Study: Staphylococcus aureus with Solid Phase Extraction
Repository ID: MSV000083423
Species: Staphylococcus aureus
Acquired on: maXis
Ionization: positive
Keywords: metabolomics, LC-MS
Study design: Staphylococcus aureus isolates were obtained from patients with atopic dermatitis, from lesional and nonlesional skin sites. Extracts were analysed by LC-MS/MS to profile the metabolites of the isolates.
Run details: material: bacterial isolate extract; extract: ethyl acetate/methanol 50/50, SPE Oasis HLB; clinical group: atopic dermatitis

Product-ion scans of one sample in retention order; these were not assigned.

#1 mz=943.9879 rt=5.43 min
224.892 10.4 | 228.093 13.4 | 312.668 13.4 | 321.097 11.5 | 357.174 2.9 | 395.191 5.6 | 418.178 5.4 | 596.804 6.3 | 757.099 10.0 | 801.120 10.0 | 897.482 7.9 | 918.016 5.4 | 940.303 9.6 | 943.985 100.0

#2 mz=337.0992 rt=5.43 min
237.883 14.8 | 290.130 7.6 | 335.211 13.7 | 335.252 8.7 | 337.096 100.0

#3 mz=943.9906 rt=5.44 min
231.007 13.3 | 236.917 12.7 | 245.079 5.5 | 262.160 13.9 | 322.936 9.4 | 360.962 13.9 | 427.854 6.6 | 459.067 6.2 | 466.159 8.4 | 474.926 13.7 | 633.214 13.9 | 652.944 8.2 | 672.092 6.2 | 704.597 13.5 | 773.119 5.3 | 887.901 5.7 | 907.955 7.2 | 943.984 100.0

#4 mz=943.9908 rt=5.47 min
107.963 12.8 | 230.141 9.6 | 239.944 4.1 | 254.119 5.5 | 321.255 13.1 | 408.987 10.8 | 454.992 12.4 | 677.107 6.9 | 898.913 7.6 | 940.336 8.3 | 943.988 100.0

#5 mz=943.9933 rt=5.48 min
217.114 12.4 | 368.966 10.6 | 374.963 9.1 | 406.656 2.7 | 471.123 3.1 | 710.290 5.1 | 722.573 3.5 | 731.193 6.6 | 733.370 5.5 | 740.472 5.8 | 768.621 10.4 | 939.524 5.3 | 941.314 10.6 | 943.990 100.0

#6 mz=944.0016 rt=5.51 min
187.084 3.8 | 298.889 7.2 | 341.218 10.6 | 361.899 11.5 | 590.025 6.0 | 591.829 7.2 | 601.828 8.9 | 710.602 11.3 | 759.628 7.0 | 774.707 8.7 | 940.617 8.9 | 943.998 100.0

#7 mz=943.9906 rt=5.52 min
161.030 87.9 | 207.002 65.5 | 229.153 91.4 | 272.056 94.8 | 319.792 87.9 | 409.202 58.6 | 473.077 63.8 | 475.105 84.5 | 486.969 82.8 | 505.170 58.6 | 544.121 100.0 | 665.329 39.6 | 701.131 50.0 | 716.929 79.3 | 781.024 62.1 | 857.001 41.4

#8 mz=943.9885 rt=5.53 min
249.132 13.7 | 377.908 8.4 | 550.060 7.3 | 555.058 10.5 | 596.905 11.0 | 660.916 14.2 | 674.287 8.4 | 823.234 11.3 | 842.962 7.0 | 901.946 8.4 | 925.049 13.7 | 927.395 7.0 | 943.992 100.0

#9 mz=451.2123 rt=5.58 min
207.071 17.5 | 223.940 27.7 | 252.878 13.7 | 299.269 21.9 | 317.134 13.0 | 327.984 15.4 | 353.153 15.1 | 393.104 11.6 | 394.224 19.9 | 427.172 11.3 | 433.159 13.4 | 448.364 14.7 | 449.306 14.4 | 451.207 100.0

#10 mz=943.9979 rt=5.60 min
175.037 13.0 | 190.928 13.8 | 250.920 10.0 | 332.976 12.6 | 334.059 12.3 | 426.175 8.2 | 478.962 7.4 | 485.851 14.1 | 545.280 10.4 | 628.809 11.9 | 660.086 17.1 | 692.985 10.0 | 773.043 13.4 | 882.966 12.6 | 883.243 11.9 | 885.330 14.9 | 910.643 10.8 | 943.986 100.0

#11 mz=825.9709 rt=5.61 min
248.911 18.2 | 254.915 15.0 | 264.884 17.1 | 274.962 22.4 | 306.908 20.3 | 357.908 19.9 | 371.154 22.0 | 411.944 12.6 | 458.864 23.1 | 467.930 21.7 | 469.924 14.3 | 477.973 13.3 | 574.139 14.3 | 578.804 12.9 | 581.930 29.4 | 696.002 19.6 | 778.963 14.7 | 825.963 100.0

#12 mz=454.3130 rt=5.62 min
142.119 15.8 | 167.096 11.2 | 170.138 14.2 | 172.999 9.4 | 279.948 15.1 | 281.173 10.9 | 299.239 10.3 | 354.227 10.3 | 361.233 11.8 | 363.808 11.2 | 371.152 12.4 | 413.251 17.3 | 415.181 13.0 | 415.293 13.0 | 454.316 100.0

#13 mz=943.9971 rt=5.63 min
213.112 11.7 | 222.889 16.0 | 368.944 20.3 | 412.163 13.1 | 498.220 13.7 | 503.011 12.3 | 625.338 12.0 | 637.078 13.7 | 644.001 12.0 | 714.973 9.4 | 768.544 16.9 | 823.291 12.9 | 842.056 10.3 | 877.659 7.4 | 882.868 10.6 | 903.234 7.4 | 943.988 100.0

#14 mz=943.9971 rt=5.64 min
318.872 6.7 | 391.199 10.2 | 409.212 7.6 | 414.869 7.1 | 508.007 11.4 | 546.302 6.2 | 579.414 7.1 | 618.170 9.1 | 850.563 4.0 | 851.028 4.5 | 851.915 4.7 | 940.352 8.7 | 943.984 100.0

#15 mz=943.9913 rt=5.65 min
345.144 9.7 | 347.233 9.7 | 405.187 7.7 | 437.202 8.0 | 463.389 3.4 | 485.097 10.3 | 631.677 5.0 | 635.072 4.9 | 689.827 6.0 | 797.574 5.8 | 941.285 11.0 | 944.002 100.0

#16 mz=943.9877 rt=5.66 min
127.035 100.0 | 266.025 65.8 | 404.997 16.4 | 412.758 54.8 | 501.028 72.6 | 631.997 64.4 | 667.392 61.7 | 715.073 16.4 | 767.324 50.7 | 785.011 39.7 | 920.893 35.6

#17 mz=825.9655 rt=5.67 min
148.032 10.2 | 226.915 9.5 | 260.943 9.3 | 264.876 7.3 | 299.924 10.9 | 337.897 8.4 | 340.881 6.5 | 355.863 7.3 | 377.907 8.5 | 414.928 6.5 | 451.952 8.0 | 453.940 8.0 | 475.943 6.9 | 578.215 6.7 | 581.889 6.5 | 581.944 10.9 | 693.936 10.0 | 825.973 100.0

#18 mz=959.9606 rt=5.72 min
259.180 9.5 | 375.745 13.5 | 397.205 21.5 | 442.857 12.5 | 474.179 21.0 | 489.017 22.0 | 504.844 14.0 | 693.958 16.5 | 740.435 5.5 | 848.427 18.0 | 888.997 21.0 | 957.997 77.5 | 959.961 100.0

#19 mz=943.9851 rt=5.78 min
342.201 9.2 | 359.139 6.7 | 442.160 6.9 | 442.195 6.9 | 502.846 8.2 | 718.474 8.2 | 842.341 5.2 | 847.026 3.5 | 848.243 8.4 | 852.849 6.2 | 943.991 100.0

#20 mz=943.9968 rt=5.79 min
206.093 5.0 | 215.127 6.3 | 278.921 6.1 | 404.046 6.7 | 628.008 5.3 | 688.176 3.8 | 927.851 2.7 | 941.444 4.6 | 943.985 100.0

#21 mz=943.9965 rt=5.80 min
238.876 6.9 | 410.779 7.7 | 512.037 10.8 | 614.819 6.1 | 623.056 6.9 | 643.238 7.1 | 677.974 9.5 | 881.937 4.3 | 944.001 100.0

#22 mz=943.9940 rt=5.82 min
255.026 8.1 | 288.940 8.2 | 399.233 6.6 | 482.757 4.9 | 537.473 10.3 | 570.730 2.6 | 618.637 8.1 | 649.330 9.7 | 675.566 6.2 | 679.790 4.7 | 729.092 7.1 | 798.998 2.2 | 813.032 4.9 | 815.055 9.4 | 864.955 5.1 | 880.903 4.5 | 943.989 100.0

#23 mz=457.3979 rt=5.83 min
165.136 40.7 | 206.945 18.7 | 283.290 56.0 | 304.868 96.6 | 383.823 94.9 | 398.326 52.6 | 401.086 50.9 | 429.229 100.0 | 433.089 33.9

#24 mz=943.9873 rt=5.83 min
374.167 17.6 | 414.812 16.1 | 447.076 4.2 | 455.061 15.0 | 518.096 9.5 | 620.211 10.3 | 669.031 4.5 | 717.427 13.1 | 902.006 10.3 | 943.997 100.0

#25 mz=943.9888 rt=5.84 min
231.083 11.6 | 268.900 9.5 | 280.862 13.0 | 385.184 8.3 | 413.883 6.6 | 423.203 5.2 | 434.835 8.8 | 478.001 8.5 | 502.694 8.1 | 535.030 7.8 | 580.520 13.0 | 622.023 4.3 | 739.408 6.9 | 747.145 3.3 | 789.982 6.2 | 813.433 5.2 | 886.947 10.9 | 943.993 100.0

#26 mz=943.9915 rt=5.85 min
361.186 14.3 | 364.797 14.3 | 427.007 8.6 | 437.081 3.8 | 518.003 12.7 | 555.924 9.7 | 777.553 13.8 | 818.048 7.6 | 821.452 10.3 | 823.377 4.3 | 866.925 12.2 | 907.027 5.7 | 943.984 100.0

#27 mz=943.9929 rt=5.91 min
178.924 9.5 | 303.156 7.8 | 410.817 8.0 | 471.108 5.0 | 496.765 13.4 | 501.254 11.4 | 537.203 6.5 | 700.330 6.0 | 784.938 7.3 | 909.204 7.6 | 919.381 3.7 | 937.348 3.7 | 940.324 6.5 | 941.066 8.2 | 943.985 100.0

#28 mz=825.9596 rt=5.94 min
177.026 17.9 | 199.163 16.3 | 203.917 23.6 | 243.897 15.2 | 247.874 20.5 | 265.893 17.5 | 348.803 13.7 | 386.933 21.3 | 447.889 11.8 | 452.936 24.0 | 469.923 18.2 | 472.756 16.3 | 543.951 13.3 | 581.925 19.0 | 665.958 14.1 | 673.924 19.8 | 789.415 12.9 | 825.972 100.0

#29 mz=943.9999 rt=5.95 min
141.059 8.6 | 297.151 12.3 | 359.086 4.2 | 370.180 6.8 | 481.298 14.9 | 497.023 15.4 | 501.320 11.0 | 702.414 10.4 | 719.012 8.9 | 738.050 10.2 | 891.450 10.4 | 904.987 14.4 | 943.994 100.0

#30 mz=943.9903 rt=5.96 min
84.037 11.2 | 238.886 8.6 | 246.130 13.3 | 250.180 9.0 | 266.182 9.8 | 314.930 7.8 | 371.960 7.8 | 398.887 10.4 | 399.365 12.5 | 510.312 5.7 | 617.600 6.5 | 668.474 5.5 | 885.073 6.5 | 901.563 10.4 | 921.020 7.0 | 944.000 100.0

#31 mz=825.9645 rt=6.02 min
227.924 17.0 | 241.941 14.3 | 245.897 7.7 | 248.905 12.2 | 263.898 10.3 | 293.136 12.7 | 293.901 12.7 | 391.838 9.0 | 391.923 9.6 | 423.910 8.5 | 446.180 10.3 | 469.926 14.9 | 541.906 7.7 | 563.940 8.2 | 693.953 10.6 | 759.070 8.8 | 824.448 8.8 | 825.963 100.0

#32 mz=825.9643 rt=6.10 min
245.888 9.9 | 249.067 18.7 | 277.927 20.4 | 287.152 19.5 | 337.893 13.6 | 367.912 11.6 | 376.906 11.3 | 396.931 10.5 | 461.272 21.0 | 532.107 19.0 | 541.186 11.3 | 581.943 14.7 | 655.928 10.8 | 693.857 11.0 | 765.487 11.9 | 790.046 17.3 | 824.421 10.2 | 825.968 100.0

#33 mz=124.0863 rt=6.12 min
123.074 24.2 | 124.088 100.0 | 124.127 2.9

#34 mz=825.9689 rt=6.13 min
232.952 9.5 | 248.892 24.0 | 262.902 18.7 | 263.894 15.6 | 274.976 10.6 | 334.905 11.7 | 337.909 14.1 | 358.886 9.9 | 360.882 20.5 | 427.908 12.4 | 437.210 11.3 | 449.916 9.9 | 582.961 11.7 | 609.096 9.5 | 693.940 21.2 | 740.430 11.7 | 824.391 18.0 | 825.970 100.0

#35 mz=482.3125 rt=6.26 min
97.102 4.5 | 141.051 4.4 | 200.054 7.1 | 236.117 5.8 | 261.150 4.1 | 276.007 2.7 | 283.094 3.1 | 283.261 100.0 | 284.268 16.1 | 285.272 6.3 | 364.085 5.9 | 402.334 4.4 | 402.364 2.6 | 424.866 2.4 | 482.315 77.6

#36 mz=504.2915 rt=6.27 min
86.081 15.3 | 102.093 11.7 | 198.968 10.9 | 235.163 14.8 | 283.192 8.4 | 283.260 93.3 | 284.233 8.4 | 284.264 30.4 | 285.265 11.1 | 301.142 11.7 | 385.248 16.7 | 476.963 13.9 | 484.268 6.1 | 504.290 100.0

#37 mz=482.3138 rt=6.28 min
96.081 8.0 | 164.128 9.0 | 179.078 5.0 | 244.081 16.0 | 283.263 100.0 | 284.266 25.5 | 312.884 3.4 | 400.174 4.1 | 402.342 4.1 | 402.385 3.3 | 403.336 2.1 | 423.170 5.1 | 443.824 5.2 | 482.313 68.5

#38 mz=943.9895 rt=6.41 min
322.821 10.7 | 384.911 12.5 | 467.134 7.7 | 543.043 6.9 | 661.151 7.9 | 689.411 10.0 | 765.458 6.9 | 837.065 6.6 | 873.977 12.5 | 943.993 100.0

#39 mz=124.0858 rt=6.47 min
123.096 11.5 | 124.034 26.4 | 124.085 100.0

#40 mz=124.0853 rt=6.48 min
115.963 8.1 | 124.085 100.0

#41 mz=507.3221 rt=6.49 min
299.164 15.6 | 483.978 17.2 | 507.319 100.0

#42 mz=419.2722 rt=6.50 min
166.059 100.0 | 246.935 72.0 | 252.909 77.9 | 281.838 57.3 | 293.138 70.6 | 325.177 38.2 | 350.664 20.6 | 354.284 64.7 | 395.069 39.7 | 401.215 70.6

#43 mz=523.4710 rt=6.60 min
95.088 10.2 | 110.103 17.5 | 337.264 11.6 | 475.892 5.5 | 509.394 12.7 | 523.470 100.0

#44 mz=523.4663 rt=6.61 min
95.082 20.1 | 120.078 16.1 | 129.127 17.0 | 226.228 14.5 | 242.247 13.6 | 248.147 3.3 | 249.141 19.5 | 278.210 12.5 | 283.264 12.3 | 308.079 14.2 | 312.249 18.4 | 326.213 9.2 | 360.828 7.2 | 365.004 8.4 | 450.934 9.5 | 523.467 100.0

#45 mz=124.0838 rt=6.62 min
90.952 14.1 | 124.085 100.0

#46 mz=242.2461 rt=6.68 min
242.249 76.2 | 242.282 100.0

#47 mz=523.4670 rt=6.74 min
95.094 11.6 | 137.112 9.1 | 205.045 9.3 | 206.922 6.9 | 207.216 14.7 | 209.078 6.0 | 219.200 4.7 | 225.212 7.5 | 301.030 8.4 | 311.303 8.8 | 330.215 6.5 | 339.258 7.3 | 521.584 7.3 | 523.472 100.0

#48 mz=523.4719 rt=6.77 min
83.086 90.7 | 125.134 100.0 | 312.305 37.2 | 312.347 48.8 | 339.248 90.7 | 375.191 83.7

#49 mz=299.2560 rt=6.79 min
239.095 15.9 | 243.224 9.7 | 274.046 12.9 | 275.107 4.5 | 275.944 12.0 | 299.252 100.0

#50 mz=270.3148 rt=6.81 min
93.986 5.4 | 207.217 10.9 | 270.318 100.0

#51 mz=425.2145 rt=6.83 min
193.130 84.5 | 239.126 27.6 | 289.184 58.6 | 309.128 84.5 | 365.184 100.0 | 367.119 55.2 | 367.176 69.0 | 385.234 72.4 | 423.269 75.9

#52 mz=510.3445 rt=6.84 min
164.127 7.5 | 197.088 5.1 | 226.946 9.5 | 244.094 9.6 | 311.243 3.5 | 311.292 100.0 | 312.269 2.8 | 312.300 23.2 | 313.282 2.8 | 314.382 4.0 | 376.285 6.0 | 426.947 4.7 | 430.381 11.3 | 430.916 3.6 | 441.250 5.9 | 489.969 5.7 | 510.349 91.2

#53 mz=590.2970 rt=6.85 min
209.073 10.0 | 259.030 9.3 | 311.291 100.0 | 312.289 17.0 | 324.028 7.0 | 510.256 5.4 | 510.339 23.4 | 511.320 9.5 | 512.330 9.1 | 531.257 47.4 | 532.338 15.0 | 533.280 3.9 | 533.335 6.1 | 547.254 12.5 | 587.216 11.3 | 587.557 7.5

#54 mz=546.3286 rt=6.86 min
262.853 9.7 | 263.049 31.4 | 263.997 10.0 | 264.051 15.6 | 319.053 9.1 | 319.110 51.8 | 320.112 9.7 | 321.076 7.9 | 329.148 8.1 | 375.166 81.0 | 376.180 24.7 | 416.196 9.3 | 427.896 9.7 | 431.241 68.8 | 432.254 16.1 | 487.293 100.0 | 488.307 24.9 | 509.266 20.1

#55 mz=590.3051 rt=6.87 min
80.944 10.4 | 133.975 12.3 | 175.135 19.5 | 291.057 11.0 | 311.250 15.1 | 311.288 78.3 | 312.294 41.8 | 313.296 10.4 | 478.127 13.2 | 510.345 11.3 | 511.354 30.8 | 525.130 15.7 | 531.255 100.0 | 532.280 18.9 | 532.337 16.0 | 533.264 10.7 | 533.330 13.5 | 534.331 10.1

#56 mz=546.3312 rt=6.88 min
165.064 7.9 | 263.041 59.9 | 264.013 6.5 | 264.053 12.0 | 319.110 30.7 | 320.125 15.7 | 345.228 6.9 | 375.174 63.2 | 376.167 18.1 | 411.301 7.3 | 431.160 6.9 | 431.231 25.2 | 432.247 10.4 | 461.911 10.4 | 483.067 6.7 | 487.299 100.0 | 488.294 18.5 | 509.273 8.9

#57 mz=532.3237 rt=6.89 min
264.060 10.0 | 285.067 13.0 | 311.294 67.0 | 312.300 17.9 | 340.153 12.8 | 371.163 9.0 | 375.136 8.2 | 376.171 4.9 | 454.356 7.2 | 465.180 8.2 | 515.218 12.0 | 517.239 13.8 | 532.319 100.0

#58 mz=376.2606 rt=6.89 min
86.061 19.8 | 145.096 60.4 | 160.100 4.6 | 160.122 14.5 | 160.186 6.5 | 185.106 5.3 | 230.151 100.0 | 231.162 18.6 | 258.192 21.3 | 318.941 22.1 | 329.253 17.5 | 354.861 5.7 | 356.269 24.7 | 374.237 15.6

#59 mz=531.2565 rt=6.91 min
174.136 18.4 | 270.860 11.7 | 319.106 8.8 | 375.175 8.0 | 376.177 7.3 | 377.176 11.1 | 431.240 9.1 | 487.291 16.8 | 489.019 7.0 | 509.132 12.2 | 531.258 100.0

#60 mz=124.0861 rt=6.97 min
124.087 100.0

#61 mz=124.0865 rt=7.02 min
123.087 14.6 | 124.038 33.4 | 124.087 100.0 | 124.432 4.9

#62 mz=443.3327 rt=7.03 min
205.868 5.2 | 383.332 8.9 | 397.029 12.1 | 402.218 5.5 | 443.331 100.0

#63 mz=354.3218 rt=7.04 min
95.021 29.0 | 230.131 29.0 | 264.269 6.6 | 279.226 12.7 | 302.255 14.9 | 313.268 21.5 | 331.305 93.8 | 332.313 22.4 | 354.317 100.0

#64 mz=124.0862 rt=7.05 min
122.965 2.2 | 124.086 100.0

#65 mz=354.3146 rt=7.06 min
131.086 26.8 | 221.225 25.3 | 226.954 25.3 | 295.008 20.2 | 313.239 20.2 | 313.289 16.9 | 330.106 16.4 | 331.303 100.0 | 332.303 20.7 | 354.311 49.3

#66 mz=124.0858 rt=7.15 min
124.087 100.0

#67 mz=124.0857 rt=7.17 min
123.081 8.8 | 123.962 4.4 | 124.038 4.4 | 124.085 100.0

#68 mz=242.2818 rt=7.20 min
139.114 100.0 | 242.284 93.9

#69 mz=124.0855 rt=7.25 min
123.967 5.4 | 124.085 100.0

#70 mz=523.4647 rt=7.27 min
125.100 1.9 | 134.992 10.0 | 137.124 8.3 | 164.920 7.9 | 197.061 7.4 | 206.073 7.2 | 208.208 7.6 | 294.105 9.3 | 520.393 9.3 | 523.471 100.0

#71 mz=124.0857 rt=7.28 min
116.983 12.4 | 124.087 100.0

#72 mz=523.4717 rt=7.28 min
83.069 6.1 | 83.084 6.9 | 111.112 7.7 | 120.076 3.8 | 125.126 7.1 | 137.130 5.8 | 207.204 5.5 | 324.118 4.3 | 327.196 5.8 | 403.216 3.1 | 465.282 2.7 | 482.951 4.8 | 485.189 2.4 | 517.355 3.3 | 521.167 3.3 | 523.474 100.0

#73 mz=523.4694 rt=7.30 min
111.116 12.5 | 320.293 8.7 | 377.230 14.7 | 494.143 8.5 | 505.336 8.9 | 523.472 100.0

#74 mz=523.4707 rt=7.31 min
109.102 9.1 | 157.123 12.9 | 205.171 6.5 | 207.135 4.0 | 207.195 6.2 | 225.231 8.0 | 251.102 7.8 | 466.989 3.4 | 485.041 2.5 | 489.364 6.2 | 521.277 7.3 | 523.470 100.0
